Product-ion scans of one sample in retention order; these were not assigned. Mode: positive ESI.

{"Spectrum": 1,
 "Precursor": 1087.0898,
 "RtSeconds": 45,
 "mz": [922.0090, 166.0860, 923.0145, 120.0812, 924.0292, 521.2663, 344.9361, 359.1474, 921.8955],
 "intensity": [100, 28, 17, 10, 10, 8, 7, 6, 6]}

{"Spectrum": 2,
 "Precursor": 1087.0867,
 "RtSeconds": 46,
 "mz": [922.0109, 923.0209, 166.0848, 924.0223, 922.4888, 497.1874, 554.2317, 679.2984, 921.6237, 167.0900],
 "intensity": [100, 28, 24, 6, 4, 4, 4, 4, 4, 3]}

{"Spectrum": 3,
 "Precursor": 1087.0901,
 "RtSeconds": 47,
 "mz": [922.0064, 923.0116, 166.0870, 924.0318, 167.0889, 922.4465, 120.0803, 923.1245, 384.1290, 167.1300, 343.1293, 922.1279],
 "intensity": [100, 20, 12, 7, 7, 7, 6, 6, 5, 5, 5, 3]}

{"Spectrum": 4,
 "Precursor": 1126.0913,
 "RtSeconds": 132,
 "mz": [205.0964, 188.0687, 203.0524, 206.1039, 922.0076, 943.9961, 944.9728, 189.0752, 177.0992, 207.0802, 913.1896, 698.5063, 795.8121, 146.0607, 697.4507, 204.0590, 225.1185, 922.1442],
 "intensity": [100, 72, 60, 15, 14, 14, 12, 12, 11, 11, 11, 11, 11, 11, 11, 10, 10, 9]}

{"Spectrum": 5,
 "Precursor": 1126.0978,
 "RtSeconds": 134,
 "mz": [205.0978, 188.0690, 922.0131, 206.0987, 203.0564, 943.9949, 945.0137, 189.0727, 134.9512, 204.9945, 259.1105, 340.1422, 937.9619, 943.7180, 160.2079, 922.1329, 146.0636, 412.1768],
 "intensity": [100, 87, 30, 24, 21, 19, 14, 14, 12, 11, 11, 11, 11, 10, 10, 10, 9, 9]}

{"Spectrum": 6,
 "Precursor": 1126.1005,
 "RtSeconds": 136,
 "mz": [205.0954, 188.0687, 189.0725, 922.0097, 203.0523, 206.0988, 146.0561, 923.0517, 190.0802, 746.5545, 922.9965, 617.6651, 943.9953, 159.0949, 247.1716, 268.1348, 679.7677, 592.1254],
 "intensity": [100, 67, 29, 25, 23, 22, 16, 12, 11, 11, 11, 10, 9, 9, 9, 9, 9, 9]}

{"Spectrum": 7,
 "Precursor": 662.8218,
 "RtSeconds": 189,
 "mz": [662.8239, 203.1016, 661.2849, 435.2181, 660.3400, 244.1307, 463.2131, 443.2354, 567.7401, 442.7183, 300.1547, 116.0705, 226.1249, 245.1273, 385.2428, 545.2303, 302.1166, 426.1975],
 "intensity": [100, 61, 31, 28, 28, 28, 26, 24, 24, 23, 23, 22, 21, 21, 21, 20, 20, 19]}

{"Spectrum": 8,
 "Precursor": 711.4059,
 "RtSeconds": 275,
 "mz": [344.1816, 230.1138, 229.1544, 496.3130, 245.1118, 583.3251, 345.1857, 227.1080, 497.3116, 228.1072, 200.1382, 326.1746, 199.1087, 215.1387, 684.3776, 229.1174, 455.2714, 397.2484],
 "intensity": [100, 21, 16, 14, 14, 14, 11, 11, 8, 7, 6, 6, 6, 6, 5, 5, 5, 5]}

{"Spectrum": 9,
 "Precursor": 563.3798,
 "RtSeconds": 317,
 "mz": [563.3749, 396.9753, 334.1743, 404.0608, 263.1775, 223.0565, 110.0735, 389.0227, 414.9016, 340.8906, 487.3171, 188.9582, 142.9481, 233.1863, 350.4072, 409.9964, 129.1041, 348.2523],
 "intensity": [100, 17, 16, 15, 15, 15, 14, 13, 13, 13, 12, 12, 12, 12, 12, 11, 11, 11]}

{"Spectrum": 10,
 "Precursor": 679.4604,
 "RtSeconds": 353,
 "mz": [679.4551, 244.1277, 325.9510, 389.1836, 525.5007, 511.1496, 376.0179, 567.0019, 578.7685, 638.3486, 527.0056, 232.1250, 538.8592, 455.9868, 351.9943, 207.0290, 503.0872, 151.0163],
 "intensity": [100, 17, 16, 13, 13, 12, 12, 12, 12, 12, 12, 12, 12, 11, 11, 11, 11, 10]}

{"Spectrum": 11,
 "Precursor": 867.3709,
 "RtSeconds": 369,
 "mz": [453.1657, 454.1707, 455.1676, 437.1906, 456.1677, 438.2043, 453.2244, 456.6996, 131.0069, 769.2815, 554.3160, 457.1671, 370.8047],
 "intensity": [100, 31, 11, 7, 5, 5, 4, 4, 4, 3, 3, 3, 3]}

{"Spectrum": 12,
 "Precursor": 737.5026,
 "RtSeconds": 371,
 "mz": [737.5031, 437.2008, 586.6046, 386.1423, 255.9428, 361.1685, 151.0358, 230.1123, 247.0764, 516.2499, 129.1041, 660.6903, 219.0841, 417.4728, 438.2063, 396.9357, 227.0617, 488.9378],
 "intensity": [100, 24, 10, 10, 9, 9, 8, 8, 8, 8, 8, 7, 7, 7, 7, 7, 7, 7]}

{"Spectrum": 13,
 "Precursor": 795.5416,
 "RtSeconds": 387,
 "mz": [795.5446, 147.0000, 175.1285, 754.0295, 344.0907, 279.1068, 513.0516, 380.8822, 595.7628, 115.0398, 525.9828, 739.0386, 510.7578, 620.9688, 524.8255, 118.0939, 586.8298, 737.0135],
 "intensity": [100, 31, 26, 25, 25, 23, 23, 23, 22, 22, 21, 21, 20, 20, 20, 19, 19, 19]}

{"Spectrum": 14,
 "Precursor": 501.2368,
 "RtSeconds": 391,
 "mz": [335.1508, 409.1922, 353.1605, 317.1393, 410.1898, 336.1551, 354.1685, 337.1577, 318.1438, 481.4013, 226.9116, 363.1199, 233.1009, 336.3395, 415.1075, 371.0917, 181.1190, 400.6508],
 "intensity": [100, 80, 54, 31, 26, 23, 20, 19, 16, 14, 14, 14, 13, 13, 13, 12, 12, 12]}

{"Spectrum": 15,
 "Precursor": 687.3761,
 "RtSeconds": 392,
 "mz": [409.1881, 410.1917, 335.1536, 353.1618, 317.1421, 595.3296, 412.1884, 354.1703, 308.1338, 336.1539, 411.1898, 429.0254, 465.2313, 292.0837, 413.2658, 186.9928, 318.1332, 187.0390],
 "intensity": [100, 33, 28, 19, 10, 9, 7, 6, 6, 5, 5, 5, 5, 5, 5, 5, 5, 5]}

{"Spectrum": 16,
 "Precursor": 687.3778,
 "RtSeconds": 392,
 "mz": [409.1891, 410.1917, 335.1514, 353.1636, 595.3223, 336.1597, 354.1654, 317.1415, 355.1822, 411.1931, 539.3474, 317.0148, 318.1441, 202.0787, 407.1548, 451.9283, 534.3086, 399.1520],
 "intensity": [100, 42, 38, 16, 15, 10, 8, 8, 8, 6, 5, 5, 5, 5, 5, 5, 5, 5]}

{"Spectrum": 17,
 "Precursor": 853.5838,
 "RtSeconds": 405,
 "mz": [853.5843, 353.1363, 655.3051, 184.0768, 740.0667, 807.9755, 339.0760, 489.0738, 268.1054, 314.1230, 72.9885, 414.2619, 157.0830, 403.8808, 685.4442, 730.1119, 307.8969, 586.9750],
 "intensity": [100, 15, 11, 10, 10, 10, 10, 10, 10, 9, 9, 9, 9, 9, 8, 8, 8, 8]}

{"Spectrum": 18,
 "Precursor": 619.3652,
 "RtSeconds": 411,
 "mz": [619.3674, 573.3629, 136.1131, 303.1922, 328.9367, 480.8136, 527.5078, 280.9970, 391.2098, 503.0026, 244.1246, 127.0837, 489.9186, 268.9917, 310.9639, 149.0125, 297.1616, 568.9350],
 "intensity": [100, 21, 14, 13, 13, 11, 11, 11, 11, 11, 11, 10, 10, 10, 10, 9, 9, 9]}

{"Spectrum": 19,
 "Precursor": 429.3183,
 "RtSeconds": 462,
 "mz": [429.3175, 202.1099, 297.2159, 245.0787, 276.9491, 371.1531, 169.1043, 221.0597, 427.2423, 255.0115, 127.0768, 233.0282, 248.9121, 322.3786, 327.0704, 404.4600, 236.0421, 381.2666],
 "intensity": [100, 14, 8, 8, 7, 7, 7, 7, 7, 6, 6, 6, 6, 6, 6, 6, 5, 5]}

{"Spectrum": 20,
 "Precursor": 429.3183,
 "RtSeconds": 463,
 "mz": [429.3162, 324.3271, 174.0149, 329.7299, 107.0885, 142.9503, 369.1184, 175.1127, 183.1769, 373.2356, 360.1939, 110.0692, 145.0088, 340.3178, 302.1438, 166.9860, 238.1603, 312.2899],
 "intensity": [100, 18, 12, 11, 11, 11, 11, 9, 9, 9, 9, 8, 8, 7, 7, 6, 6, 6]}

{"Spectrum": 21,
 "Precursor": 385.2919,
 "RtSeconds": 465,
 "mz": [385.2942, 324.3225, 117.0400, 215.1151, 325.3242, 162.1562, 318.9791, 376.3763, 246.0726, 213.0877, 271.0919, 112.0364, 324.3556, 135.0043, 365.2637, 369.3593, 362.9991, 383.0934],
 "intensity": [100, 48, 15, 10, 10, 9, 9, 8, 8, 7, 7, 6, 6, 6, 6, 5, 5, 5]}

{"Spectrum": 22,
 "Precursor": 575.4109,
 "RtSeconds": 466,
 "mz": [575.4116, 148.9808, 104.0534, 368.8362, 295.1668, 370.7207, 176.0744, 367.2192, 302.0266, 371.1572, 143.1120, 199.1872, 246.9216, 291.1844, 424.8321, 461.6925, 375.9290, 458.1497],
 "intensity": [100, 15, 14, 13, 11, 11, 11, 11, 11, 11, 10, 10, 10, 10, 10, 10, 9, 9]}

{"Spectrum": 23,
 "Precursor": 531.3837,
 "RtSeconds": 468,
 "mz": [531.3867, 80.9509, 135.0009, 162.9951, 462.2607, 136.9119, 170.1400, 85.0967, 421.1238, 529.3854, 152.0390, 207.0259, 301.1428, 328.1112, 392.7956, 477.8535, 290.9198, 314.3697],
 "intensity": [100, 11, 11, 9, 8, 8, 8, 8, 8, 8, 8, 7, 7, 7, 7, 7, 7, 7]}

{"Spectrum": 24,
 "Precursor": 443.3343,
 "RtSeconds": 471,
 "mz": [443.3362, 206.9717, 301.2878, 279.1937, 171.9887, 181.1569, 399.2441, 149.0949, 283.2586, 342.3293, 330.9695, 135.0026, 297.0586, 323.0717, 208.1373, 279.1040, 340.3252, 325.2263],
 "intensity": [100, 14, 13, 13, 12, 12, 12, 11, 11, 11, 11, 10, 10, 9, 9, 9, 9, 9]}

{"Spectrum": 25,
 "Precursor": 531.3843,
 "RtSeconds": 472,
 "mz": [531.3842, 162.0120, 439.8736, 142.9505, 215.0861, 463.2831, 258.1388, 87.0406, 164.9196, 291.2225, 127.0860, 188.0003, 222.1519, 346.9736, 476.3689, 323.8763, 282.9130, 266.0556],
 "intensity": [100, 15, 15, 14, 12, 12, 12, 12, 12, 11, 11, 11, 10, 10, 10, 10, 10, 9]}

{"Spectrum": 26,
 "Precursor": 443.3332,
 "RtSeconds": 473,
 "mz": [443.3308, 226.1486, 340.0025, 195.0980, 208.1313, 205.0853, 133.0984, 378.2912, 312.9189, 284.2680, 173.9126, 441.3751, 151.0771, 283.2570, 300.8287, 341.3087, 441.2372, 211.1044],
 "intensity": [100, 17, 16, 16, 16, 15, 13, 13, 13, 13, 12, 12, 12, 12, 12, 11, 11, 11]}

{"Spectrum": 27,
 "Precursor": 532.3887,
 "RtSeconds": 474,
 "mz": [532.3884, 88.0486, 108.0926, 203.0237, 321.1411, 308.2525, 300.9770, 529.4902, 266.7885, 460.8040, 208.0854, 251.1785, 367.2645, 475.3144, 498.2869, 376.2492, 298.1693, 338.8598],
 "intensity": [100, 66, 57, 50, 50, 49, 48, 47, 45, 44, 43, 42, 41, 41, 40, 38, 37, 37]}

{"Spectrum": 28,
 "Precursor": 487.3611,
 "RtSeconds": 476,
 "mz": [487.3590, 98.0787, 99.0457, 161.0948, 371.1805, 149.0173, 133.1033, 327.1580, 219.9766, 427.2204, 142.9291, 232.8707, 267.1819, 151.0114, 208.9757, 384.9909, 146.9979, 277.0422],
 "intensity": [100, 14, 13, 12, 12, 12, 12, 11, 11, 11, 10, 10, 10, 10, 10, 10, 10, 10]}

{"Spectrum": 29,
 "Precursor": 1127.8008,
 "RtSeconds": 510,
 "mz": [465.3535, 466.3579, 467.3618, 468.4377, 468.3564, 465.4375, 317.0541, 466.4472, 465.4648, 460.1688, 435.3943, 685.4149, 686.4348, 520.4042, 352.9793, 612.4290, 402.8387, 463.2888],
 "intensity": [100, 43, 16, 12, 11, 8, 8, 8, 7, 7, 7, 7, 7, 7, 7, 7, 6, 6]}

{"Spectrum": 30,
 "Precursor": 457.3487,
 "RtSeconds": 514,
 "mz": [457.3493, 215.0832, 135.0067, 145.0808, 253.1771, 317.9647, 130.1044, 283.0835, 302.1788, 426.7931, 442.4037, 86.9979, 275.3209, 417.2657, 288.1531, 195.1010, 321.1558, 455.3205],
 "intensity": [100, 16, 14, 14, 14, 12, 12, 11, 11, 11, 11, 11, 10, 10, 10, 9, 9, 9]}

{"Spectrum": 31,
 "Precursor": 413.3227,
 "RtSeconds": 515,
 "mz": [413.3232, 293.2884, 181.9525, 212.0157, 184.9601, 411.2738, 183.1881, 327.0807, 209.0822, 297.2886, 411.4109, 313.1870, 306.1557, 164.9223, 267.9626, 292.1592, 393.3560, 353.1405],
 "intensity": [100, 12, 12, 12, 11, 11, 11, 10, 10, 10, 9, 9, 8, 8, 7, 7, 7, 7]}

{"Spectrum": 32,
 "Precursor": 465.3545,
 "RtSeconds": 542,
 "mz": [465.3553, 352.2076, 306.2061, 190.1240, 149.0949, 353.2285, 171.1086, 132.0926, 421.2995, 96.9753, 186.0347, 368.3439, 346.1112, 463.3343, 150.1014, 211.1249, 232.1250, 192.1054],
 "intensity": [100, 16, 16, 13, 13, 12, 12, 11, 10, 10, 9, 9, 8, 8, 8, 8, 8, 8]}

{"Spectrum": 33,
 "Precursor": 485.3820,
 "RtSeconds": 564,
 "mz": [485.3786, 184.8906, 482.2657, 176.0642, 298.1627, 414.2779, 469.2837, 483.3708, 184.9867, 130.0657, 482.3617, 305.1750, 471.0769, 343.1329, 311.2931, 466.4630, 244.8392, 209.1508],
 "intensity": [100, 14, 12, 11, 10, 10, 10, 10, 10, 9, 9, 9, 9, 9, 8, 8, 8, 8]}

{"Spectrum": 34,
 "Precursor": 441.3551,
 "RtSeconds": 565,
 "mz": [441.3545, 163.1120, 278.0854, 399.2242, 184.8928, 117.9342, 184.9869, 345.1725, 438.5195, 252.9905, 121.1006, 185.9073, 149.1313, 390.1685, 213.0966, 277.2142, 297.1751, 355.3177],
 "intensity": [100, 13, 13, 10, 10, 10, 9, 9, 9, 9, 8, 8, 8, 8, 8, 8, 8, 8]}

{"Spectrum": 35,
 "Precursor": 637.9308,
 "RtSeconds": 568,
 "mz": [203.1266, 200.1223, 87.0438, 635.3732, 308.1623, 591.3688, 636.4135, 158.9674, 380.2858, 475.2980, 469.3015, 229.1394, 74.9805, 407.2239, 580.9994, 320.2298, 412.2013, 233.1712],
 "intensity": [100, 55, 44, 36, 32, 32, 30, 29, 27, 26, 24, 23, 23, 23, 23, 22, 22, 21]}

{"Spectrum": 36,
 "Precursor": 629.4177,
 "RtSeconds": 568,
 "mz": [203.1289, 308.1446, 87.0452, 145.1073, 629.4200, 582.4234, 241.1101, 434.8516, 341.2469, 161.1403, 269.2330, 568.4278, 456.2814, 351.3420, 289.1191, 284.8322, 159.0275, 192.1386],
 "intensity": [100, 63, 51, 46, 46, 46, 44, 43, 43, 42, 41, 41, 40, 39, 39, 38, 37, 37]}

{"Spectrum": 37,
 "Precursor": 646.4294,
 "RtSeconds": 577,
 "mz": [646.4273, 586.4056, 534.2991, 280.1510, 474.2811, 234.1501, 235.1561, 262.1468, 283.1135, 644.4044, 587.4030, 281.1569, 535.3123, 588.4126, 216.0965, 526.3826, 536.3127, 207.1386],
 "intensity": [100, 21, 15, 12, 12, 11, 9, 9, 8, 7, 7, 6, 6, 6, 6, 6, 6, 6]}

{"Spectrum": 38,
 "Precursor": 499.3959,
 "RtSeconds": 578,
 "mz": [499.3944, 329.2431, 284.8167, 396.4012, 255.2277, 151.0089, 128.0536, 398.3985, 228.1323, 439.0816, 292.8865, 304.3008, 391.2018, 457.0826, 357.2689, 388.8541, 473.3408, 362.9997],
 "intensity": [100, 18, 16, 15, 14, 13, 13, 13, 12, 12, 12, 11, 11, 11, 11, 11, 10, 10]}

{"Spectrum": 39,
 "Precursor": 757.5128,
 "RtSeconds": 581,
 "mz": [757.5154, 186.1282, 280.1488, 97.0829, 117.0887, 534.3913, 157.1053, 184.0712, 233.1798, 588.8830, 273.1870, 559.5276, 564.4590, 98.0686, 372.2682, 215.1466, 252.1939, 164.0015],
 "intensity": [100, 49, 35, 34, 30, 29, 28, 28, 28, 27, 26, 26, 26, 25, 25, 24, 22, 21]}

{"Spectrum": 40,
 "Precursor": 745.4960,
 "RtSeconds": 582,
 "mz": [745.4927, 551.3313, 663.4536, 607.3876, 685.4331, 608.3911, 117.0959, 685.4874, 429.2921, 120.9670, 233.1723, 686.4821, 452.7865, 439.1891, 740.6822, 664.4863, 578.5234, 603.5328],
 "intensity": [100, 45, 44, 44, 31, 28, 26, 22, 22, 21, 19, 19, 19, 18, 18, 17, 17, 16]}

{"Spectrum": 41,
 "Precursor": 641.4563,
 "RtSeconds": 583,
 "mz": [477.3172, 641.4478, 478.3237, 298.1660, 586.4063, 280.1556, 534.2955, 584.3978, 234.1478, 262.1417, 335.1948, 469.3058, 278.1344, 250.1389, 162.1283, 470.3212, 588.3821, 107.0515],
 "intensity": [100, 50, 30, 27, 26, 26, 24, 23, 22, 19, 18, 17, 16, 14, 13, 13, 12, 12]}

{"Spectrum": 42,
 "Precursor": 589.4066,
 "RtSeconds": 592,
 "mz": [199.1293, 200.1308, 497.2862, 310.3094, 414.2696, 301.1334, 413.2650, 288.7063, 286.1470, 184.0630, 565.8690, 434.3098, 201.1326, 227.1072, 122.1242, 72.9460, 226.1187, 121.0698],
 "intensity": [100, 21, 11, 10, 9, 9, 9, 8, 8, 7, 7, 7, 7, 6, 6, 6, 6, 5]}

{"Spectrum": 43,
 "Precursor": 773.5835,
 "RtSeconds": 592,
 "mz": [773.5804, 219.1726, 184.0765, 497.3509, 117.0915, 291.1739, 233.1767, 743.4767, 226.9624, 88.0504, 381.3168, 133.0388, 144.0742, 195.0119, 252.8731, 686.4398, 771.5844, 220.1796],
 "intensity": [100, 21, 17, 17, 15, 15, 15, 15, 14, 14, 13, 13, 12, 12, 12, 11, 11, 11]}

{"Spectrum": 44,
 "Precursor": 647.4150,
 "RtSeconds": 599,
 "mz": [647.4133, 264.1325, 587.3984, 235.1326, 282.1356, 539.3527, 281.1421, 486.3494, 263.1325, 645.4910, 99.0828, 336.1941, 162.0549, 151.0699, 294.1874, 220.1622, 645.4585, 113.1332],
 "intensity": [100, 21, 20, 20, 17, 17, 17, 16, 15, 14, 13, 13, 12, 11, 11, 11, 11, 10]}

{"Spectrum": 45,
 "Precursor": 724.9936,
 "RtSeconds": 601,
 "mz": [685.4348, 686.4380, 87.0439, 203.1279, 687.4401, 258.1591, 233.1770, 659.4686, 145.0868, 608.3723, 685.5205, 118.0357, 580.5364, 166.0805, 663.4660, 239.1001, 572.2251, 619.6079],
 "intensity": [100, 36, 13, 13, 8, 5, 5, 5, 5, 5, 5, 5, 5, 4, 4, 4, 4, 4]}

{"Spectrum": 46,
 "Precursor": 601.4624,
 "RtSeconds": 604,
 "mz": [601.4636, 421.2574, 573.4008, 284.8126, 326.2454, 209.0820, 280.8670, 527.3114, 445.2558, 95.0916, 509.3355, 172.0383, 125.1215, 291.8872, 157.0831, 177.1127, 521.3392, 468.3287],
 "intensity": [100, 33, 20, 19, 18, 16, 15, 15, 15, 14, 14, 14, 13, 13, 13, 13, 13, 13]}

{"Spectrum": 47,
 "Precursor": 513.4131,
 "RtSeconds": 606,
 "mz": [513.4117, 457.2938, 475.3010, 321.9011, 176.0640, 283.2589, 509.7665, 510.8847, 297.2439, 218.1231, 226.9420, 162.9065, 511.8602, 91.0529, 488.3316, 305.7995, 504.7163, 288.2917],
 "intensity": [100, 5, 4, 3, 3, 3, 3, 3, 3, 3, 3, 3, 3, 3, 3, 3, 3, 3]}

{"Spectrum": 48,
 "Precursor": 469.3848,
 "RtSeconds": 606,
 "mz": [469.3860, 467.3471, 96.0789, 451.4013, 311.0937, 53.9945, 123.1151, 301.2122, 121.0154, 432.3102, 201.2493, 429.4011, 430.3202, 466.4036, 427.3973, 284.8155, 429.3105, 214.1456],
 "intensity": [100, 7, 7, 6, 6, 6, 5, 5, 5, 5, 5, 5, 5, 5, 5, 5, 5, 4]}

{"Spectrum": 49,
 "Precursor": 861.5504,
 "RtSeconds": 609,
 "mz": [527.3005, 471.2360, 415.1753, 528.3017, 416.1786, 581.2344, 637.3002, 861.5535, 619.2892, 472.2432, 731.4112, 675.3525, 563.2313, 693.3591, 582.2385, 638.3010, 620.2872, 564.2275],
 "intensity": [100, 90, 87, 52, 47, 42, 39, 32, 29, 26, 24, 23, 22, 20, 18, 16, 14, 12]}

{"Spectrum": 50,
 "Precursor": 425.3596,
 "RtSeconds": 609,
 "mz": [425.3590, 199.1674, 333.8760, 247.1214, 108.0741, 175.1207, 185.1246, 383.2566, 412.3541, 265.1935, 383.3267, 339.1234, 335.3706, 275.1129, 281.1299, 321.2446, 420.7933, 419.9292],
 "intensity": [100, 5, 5, 4, 4, 4, 4, 3, 3, 3, 3, 3, 3, 3, 3, 2, 2, 2]}

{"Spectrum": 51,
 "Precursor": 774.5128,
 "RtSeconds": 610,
 "mz": [774.5127, 334.1667, 772.4966, 714.4942, 772.0281, 772.0184, 773.0120, 771.5192, 306.1624, 117.0895, 663.3897, 352.1771, 770.5291, 288.1700, 412.2416, 658.4287, 715.4970, 217.0966],
 "intensity": [100, 26, 25, 25, 22, 15, 15, 10, 10, 9, 8, 7, 7, 7, 7, 7, 6, 6]}

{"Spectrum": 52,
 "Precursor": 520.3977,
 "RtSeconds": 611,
 "mz": [250.1423, 520.3943, 278.1393, 191.1080, 408.2726, 296.1527, 251.1489, 232.1322, 236.1247, 381.3211, 486.9175, 109.0954, 133.1030, 87.0424, 369.8485, 372.6791, 216.1572, 96.0418],
 "intensity": [100, 54, 39, 21, 21, 19, 17, 15, 14, 13, 11, 11, 11, 10, 10, 10, 10, 10]}

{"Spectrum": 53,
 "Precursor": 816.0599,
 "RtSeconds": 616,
 "mz": [816.0637, 186.1222, 117.0907, 796.4344, 175.1353, 540.1804, 242.2741, 457.2660, 335.2148, 331.2340, 449.3892, 578.5252, 812.0581, 229.1378, 260.9541, 206.1406, 405.9376, 482.8344],
 "intensity": [100, 42, 40, 34, 33, 25, 22, 21, 21, 20, 20, 20, 20, 19, 19, 19, 19, 19]}

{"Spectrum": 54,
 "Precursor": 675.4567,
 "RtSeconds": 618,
 "mz": [675.4585, 206.1347, 55.9250, 117.0917, 507.3627, 673.4672, 673.5339, 316.1948, 172.1687, 230.1063, 331.9106, 447.7215, 605.3892, 294.1310, 157.1227, 215.1707, 274.9615, 458.2905],
 "intensity": [100, 45, 39, 33, 26, 23, 22, 20, 19, 19, 19, 19, 18, 17, 17, 16, 16, 16]}

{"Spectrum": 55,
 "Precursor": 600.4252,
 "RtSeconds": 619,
 "mz": [600.4225, 490.3145, 488.2951, 217.7591, 151.0798, 213.1430, 226.8730, 544.3367, 226.0791, 242.2869, 337.2229, 151.1091, 304.1171, 313.7288, 314.0387, 357.2351, 282.1344, 267.1137],
 "intensity": [100, 43, 43, 21, 20, 19, 19, 18, 17, 17, 17, 16, 16, 16, 16, 16, 16, 15]}

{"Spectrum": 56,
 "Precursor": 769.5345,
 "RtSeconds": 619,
 "mz": [769.5325, 334.1694, 406.2135, 340.2230, 450.2699, 407.2118, 117.0895, 198.0862, 349.1585, 354.9693, 602.4373, 90.9884, 162.0551, 174.0518, 332.1438, 409.2240, 765.4717, 175.0314],
 "intensity": [100, 29, 26, 25, 22, 22, 22, 21, 20, 19, 19, 19, 19, 19, 19, 19, 19, 18]}

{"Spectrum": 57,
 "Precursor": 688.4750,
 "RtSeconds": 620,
 "mz": [688.4767, 628.4520, 686.4470, 685.4342, 551.5029, 251.0886, 308.1468, 629.4559, 632.4609, 262.1418, 272.1272, 269.1048, 576.3519, 514.3127, 572.3935, 239.2376, 290.1361, 632.4185],
 "intensity": [100, 17, 15, 13, 10, 10, 8, 7, 7, 6, 5, 5, 5, 5, 4, 4, 4, 3]}

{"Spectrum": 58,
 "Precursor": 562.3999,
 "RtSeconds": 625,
 "mz": [363.1715, 419.2375, 475.2998, 310.3071, 364.1768, 559.5098, 282.2782, 307.1118, 420.2354, 251.0399, 327.3337, 229.7503, 516.3260, 130.1587, 308.1111, 307.8897, 393.1971, 560.3417],
 "intensity": [100, 49, 41, 39, 29, 23, 20, 18, 18, 16, 14, 13, 13, 13, 12, 12, 12, 11]}

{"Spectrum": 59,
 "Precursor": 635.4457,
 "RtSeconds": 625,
 "mz": [635.4478, 633.4344, 633.4852, 521.3093, 523.3218, 475.2929, 363.1689, 632.3975, 251.0462, 300.9529, 364.1815, 176.0611, 87.0423, 527.4431, 420.2447, 260.1577, 272.0483, 298.9663],
 "intensity": [100, 65, 33, 28, 28, 24, 18, 17, 16, 16, 16, 15, 15, 14, 14, 14, 13, 13]}

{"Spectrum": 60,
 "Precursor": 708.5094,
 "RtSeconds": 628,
 "mz": [663.4509, 607.3854, 705.5031, 551.3195, 664.4529, 706.5557, 706.4616, 157.1219, 260.1629, 676.4548, 705.4430, 706.4808, 117.0920, 215.1649, 649.0258, 646.4555, 665.4500, 132.1017],
 "intensity": [100, 43, 27, 21, 20, 18, 18, 17, 16, 16, 16, 16, 16, 15, 14, 14, 14, 13]}

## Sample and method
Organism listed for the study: Homo sapiens
MS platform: maXis
Preparation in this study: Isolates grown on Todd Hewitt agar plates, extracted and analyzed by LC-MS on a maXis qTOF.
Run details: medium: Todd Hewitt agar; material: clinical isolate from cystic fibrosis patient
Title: CF Strains Todd Hewitt Agar
